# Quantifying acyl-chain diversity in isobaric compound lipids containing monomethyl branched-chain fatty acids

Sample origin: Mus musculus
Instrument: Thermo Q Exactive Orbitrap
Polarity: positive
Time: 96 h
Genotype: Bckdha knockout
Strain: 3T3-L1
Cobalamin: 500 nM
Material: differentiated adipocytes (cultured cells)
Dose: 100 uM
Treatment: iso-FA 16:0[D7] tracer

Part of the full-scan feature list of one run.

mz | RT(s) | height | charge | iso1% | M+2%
885.8562 | 1681 | 4.3e5 | - | - | -
577.5190 | 1681 | 4.3e5 | 1 | 33 | -
864.7978 | 1681 | 4.2e5 | 1 | 38 | -
902.8152 | 1681 | 4.1e5 | 1 | 57 | -
827.7094 | 1681 | 4.1e5 | 1 | 51 | -
836.8423 | 1681 | 4.1e5 | 1 | 74 | -
537.5242 | 1681 | 4.0e5 | - | - | -
801.7669 | 1681 | 3.9e5 | - | - | -
864.8721 | 1681 | 3.5e5 | - | - | -
884.8467 | 1681 | 3.4e5 | - | - | -
855.7417 | 1681 | 3.4e5 | - | - | -
808.7386 | 1681 | 3.3e5 | - | - | -
806.7954 | 1682 | 1.0e6 | 1 | 56 | 15
871.8815 | 1685 | 1.4e6 | 1 | 64 | -
876.8372 | 1686 | 4.8e5 | - | - | -
836.8060 | 1686 | 4.8e5 | 1 | 59 | 19
920.8618 | 1689 | 3.8e5 | 1 | 64 | -
967.9387 | 1692 | 8.2e5 | 1 | 63 | 26
845.8657 | 1693 | 1.7e6 | 1 | 56 | -
890.8534 | 1693 | 1.2e6 | - | - | -
544.5676 | 1693 | 9.5e5 | 1 | 36 | 9
850.8215 | 1693 | 6.9e5 | 1 | 57 | 16
572.5989 | 1694 | 1.2e6 | 1 | 41 | 10
891.8565 | 1695 | 7.9e5 | - | - | -
895.8085 | 1695 | 3.8e5 | - | - | -
941.9232 | 1698 | 9.2e5 | 1 | 74 | 22
893.8791 | 1698 | 7.1e5 | 1 | 65 | -
892.8682 | 1699 | 5.0e5 | - | - | -
591.5707 | 1699 | 1.5e6 | 1 | 45 | -
869.7927 | 1699 | 1.2e6 | - | - | -
563.5394 | 1699 | 1.1e6 | 1 | 42 | -
986.9106 | 1700 | 1.1e6 | 1 | 73 | -
847.8103 | 1700 | 4.1e5 | 1 | 61 | 19
934.9164 | 1701 | 5.1e5 | 1 | 64 | 23
948.9312 | 1701 | 3.8e5 | 1 | 62 | 23
848.7697 | 1701 | 3.8e6 | 1 | 56 | -
850.7843 | 1701 | 3.2e6 | 1 | 57 | 23
824.7679 | 1701 | 2.4e6 | 1 | 46 | 13
829.7978 | 1701 | 2.3e6 | 1 | 54 | -
846.7541 | 1701 | 1.7e6 | 1 | 61 | -
794.7224 | 1701 | 1.5e6 | 1 | 52 | -
857.8286 | 1701 | 1.4e6 | 1 | 53 | 23
818.7230 | 1701 | 1.4e6 | 1 | 61 | -
876.8007 | 1701 | 1.3e6 | 1 | 71 | -
827.7820 | 1701 | 1.2e6 | 1 | 59 | -
855.8137 | 1701 | 1.1e6 | 1 | 62 | -
792.7070 | 1701 | 1.1e6 | 1 | 42 | -
874.7853 | 1701 | 1.0e6 | 1 | 55 | -
796.7372 | 1701 | 7.8e5 | 1 | 50 | 16
870.7960 | 1701 | 7.2e5 | 1 | 31 | 7
836.7700 | 1701 | 5.6e5 | 1 | 50 | -
834.7538 | 1701 | 5.5e5 | 1 | 58 | -
862.7850 | 1701 | 4.8e5 | 1 | 46 | -
883.8445 | 1701 | 4.2e5 | 1 | 57 | -
801.7668 | 1701 | 4.1e5 | 1 | 58 | -
836.8406 | 1701 | 4.1e5 | 1 | 77 | -
838.8566 | 1701 | 3.9e5 | 1 | 46 | -
904.8311 | 1701 | 3.9e5 | 1 | 72 | -
577.5188 | 1701 | 3.6e5 | 1 | 41 | -
902.8161 | 1701 | 3.5e5 | 1 | 68 | -
808.7380 | 1701 | 3.5e5 | 1 | 49 | -
549.4880 | 1701 | 3.4e5 | - | - | -
912.8513 | 1703 | 4.0e5 | 1 | 63 | -
988.9204 | 1703 | 3.6e5 | 1 | 47 | -
960.8951 | 1706 | 3.2e6 | 1 | 64 | 24
965.8506 | 1706 | 4.6e5 | 1 | 73 | 27
922.9155 | 1709 | 4.3e5 | 1 | 76 | 28
537.5236 | 1709 | 2.2e6 | 1 | 37 | 9
821.7953 | 1709 | 6.4e5 | 1 | 65 | 23
908.9003 | 1709 | 5.9e5 | 1 | 65 | 23
579.5343 | 1709 | 4.6e5 | 1 | 37 | -
886.8368 | 1710 | 2.0e6 | 1 | 62 | 21
613.5704 | 1710 | 7.9e5 | 1 | 45 | 17
894.8848 | 1710 | 3.5e5 | - | - | -
843.7771 | 1710 | 1.6e6 | 1 | 58 | 20
551.5031 | 1710 | 4.7e5 | - | - | -
822.7540 | 1711 | 3.1e6 | - | - | -
848.7697 | 1711 | 2.3e6 | 1 | 55 | -
851.7886 | 1711 | 1.0e6 | - | - | -
846.7538 | 1711 | 1.0e6 | 1 | 65 | -
818.7232 | 1711 | 8.6e5 | 1 | 58 | -
830.8017 | 1711 | 7.6e5 | - | - | -
857.8288 | 1711 | 7.6e5 | - | - | -
827.7822 | 1711 | 7.3e5 | - | - | -
855.8140 | 1711 | 6.9e5 | 1 | 59 | -
792.7072 | 1711 | 6.0e5 | 1 | 50 | -
874.7861 | 1711 | 5.7e5 | 1 | 68 | -
795.7267 | 1711 | 5.3e5 | - | - | -
915.9080 | 1713 | 9.5e5 | 1 | 63 | 21
673.5888 | 1713 | 6.8e5 | 1 | 51 | 12
939.8351 | 1713 | 4.1e5 | 1 | 74 | -
829.7975 | 1715 | 3.4e6 | 1 | 50 | -
876.8006 | 1715 | 2.5e6 | 1 | 59 | -
857.8287 | 1715 | 2.5e6 | 1 | 59 | -
831.8119 | 1715 | 2.1e6 | 1 | 49 | 14
846.7537 | 1715 | 2.0e6 | 1 | 61 | -
794.7224 | 1715 | 1.8e6 | 1 | 45 | -
818.7228 | 1715 | 1.7e6 | 1 | 54 | -
827.7818 | 1715 | 1.6e6 | 1 | 56 | -
855.8132 | 1715 | 1.5e6 | 1 | 62 | -
878.8144 | 1715 | 1.4e6 | 1 | 64 | 30
874.7851 | 1715 | 1.2e6 | 1 | 59 | -
796.7374 | 1715 | 1.1e6 | 1 | 57 | -
792.7067 | 1715 | 1.0e6 | 1 | 59 | -
836.7697 | 1715 | 7.0e5 | 1 | 63 | -
834.7535 | 1715 | 6.9e5 | 1 | 57 | -
836.8406 | 1715 | 6.5e5 | 1 | 57 | -
883.8447 | 1715 | 6.4e5 | 1 | 61 | -
904.8318 | 1715 | 6.3e5 | 1 | 64 | -
862.7849 | 1715 | 6.1e5 | 1 | 64 | -
885.8591 | 1715 | 5.4e5 | - | - | -
838.8576 | 1715 | 5.3e5 | - | - | -
864.7995 | 1715 | 5.2e5 | 1 | 55 | -
906.8446 | 1715 | 5.0e5 | 1 | 69 | -
801.7663 | 1715 | 5.0e5 | 1 | 63 | -
902.8156 | 1715 | 4.9e5 | 1 | 75 | -
808.7382 | 1715 | 4.4e5 | 1 | 56 | -
549.4878 | 1715 | 4.3e5 | 1 | 38 | -
803.7814 | 1715 | 4.2e5 | - | - | -
827.7099 | 1715 | 4.1e5 | 1 | 58 | -
864.8722 | 1715 | 3.8e5 | - | - | -
890.8158 | 1715 | 3.7e5 | - | - | -
853.7245 | 1715 | 3.7e5 | 1 | 60 | -
825.6940 | 1715 | 3.7e5 | 1 | 52 | -
892.8312 | 1715 | 3.5e5 | 1 | 70 | -
920.8624 | 1715 | 3.4e5 | 1 | 47 | -
822.7537 | 1719 | 3.3e6 | 1 | 54 | -
820.7386 | 1719 | 3.1e6 | 1 | 52 | -
848.7697 | 1719 | 2.4e6 | 1 | 57 | -
850.7846 | 1719 | 2.0e6 | 1 | 51 | 23
829.7977 | 1719 | 1.4e6 | 1 | 49 | -
846.7541 | 1719 | 1.2e6 | 1 | 50 | -
818.7231 | 1719 | 9.8e5 | 1 | 56 | -
794.7224 | 1719 | 9.2e5 | 1 | 53 | -
857.8288 | 1719 | 8.5e5 | 1 | 53 | 26
827.7820 | 1719 | 8.3e5 | 1 | 60 | -
855.8139 | 1719 | 7.0e5 | 1 | 66 | -
831.8121 | 1719 | 6.7e5 | - | - | -
874.7858 | 1719 | 6.0e5 | 1 | 61 | -
792.7073 | 1719 | 5.7e5 | 1 | 61 | -
796.7376 | 1719 | 5.0e5 | 1 | 47 | -
834.7539 | 1719 | 4.0e5 | 1 | 54 | -
836.7699 | 1719 | 3.6e5 | - | - | -
934.8794 | 1725 | 3.0e6 | - | - | -
935.8828 | 1726 | 1.9e6 | 1 | 40 | 11
825.7726 | 1726 | 8.3e5 | - | - | -
877.8040 | 1726 | 5.8e5 | - | - | -
908.8638 | 1730 | 2.9e6 | 1 | 63 | 21
913.8193 | 1730 | 4.0e5 | 1 | 65 | 19
888.8523 | 1731 | 6.4e5 | 1 | 68 | -
369.3511 | 1733 | 2.5e6 | 1 | 29 | -
899.9134 | 1734 | 3.7e5 | - | - | -
834.8271 | 1737 | 2.2e6 | 1 | 60 | 22
918.8855 | 1740 | 4.4e5 | - | - | -
830.8015 | 1741 | 5.4e5 | - | - | -
820.7385 | 1745 | 2.9e6 | 1 | 53 | -
848.7697 | 1745 | 2.8e6 | 1 | 59 | -
850.7844 | 1745 | 2.7e6 | 1 | 57 | 25
824.7681 | 1745 | 2.0e6 | 1 | 50 | 17
829.7979 | 1745 | 1.3e6 | - | - | -
876.8012 | 1745 | 1.2e6 | 1 | 59 | -
846.7542 | 1745 | 1.1e6 | 1 | 58 | -
794.7227 | 1745 | 9.4e5 | 1 | 55 | -
818.7231 | 1745 | 9.3e5 | 1 | 58 | -
857.8288 | 1745 | 8.5e5 | 1 | 53 | -
874.7856 | 1745 | 7.2e5 | 1 | 56 | -
878.8146 | 1745 | 6.9e5 | 1 | 46 | 26
836.7698 | 1745 | 6.9e5 | 1 | 59 | -
831.8117 | 1745 | 6.2e5 | - | - | -
796.7377 | 1745 | 6.1e5 | 1 | 45 | -
855.8136 | 1745 | 6.0e5 | 1 | 64 | -
834.7543 | 1745 | 5.9e5 | 1 | 53 | -
792.7069 | 1745 | 5.5e5 | 1 | 59 | -
862.7848 | 1745 | 4.6e5 | 1 | 59 | -
864.8007 | 1745 | 4.2e5 | 1 | 72 | -
904.8315 | 1745 | 3.7e5 | 1 | 49 | -
808.7380 | 1745 | 3.3e5 | 1 | 55 | -
873.8974 | 1746 | 3.5e5 | 1 | 66 | 21
928.9179 | 1746 | 3.8e5 | 1 | 67 | -
892.8691 | 1751 | 8.4e5 | 1 | 57 | -
821.7418 | 1753 | 1.1e6 | - | - | -
849.7730 | 1753 | 9.6e5 | - | - | -
851.7885 | 1753 | 7.3e5 | - | - | -
818.7228 | 1753 | 5.8e5 | 1 | 59 | -
847.7573 | 1753 | 4.9e5 | - | - | -
827.7816 | 1753 | 4.5e5 | 1 | 62 | -
874.7857 | 1753 | 4.4e5 | 1 | 62 | -
877.8043 | 1753 | 4.1e5 | - | - | -
988.9259 | 1755 | 7.1e5 | 1 | 73 | -
822.7532 | 1757 | 2.6e6 | 1 | 54 | -
820.7380 | 1757 | 2.2e6 | 1 | 52 | -
848.7691 | 1757 | 2.1e6 | 1 | 51 | -
850.7838 | 1757 | 1.7e6 | 1 | 55 | 24
824.7676 | 1757 | 1.3e6 | 1 | 50 | 14
829.7973 | 1757 | 1.1e6 | 1 | 60 | -
846.7539 | 1757 | 8.4e5 | 1 | 61 | -
818.7226 | 1757 | 7.5e5 | 1 | 53 | -
794.7220 | 1757 | 7.1e5 | 1 | 57 | -
876.8004 | 1757 | 7.1e5 | 1 | 68 | -
857.8280 | 1757 | 6.9e5 | 1 | 51 | 24
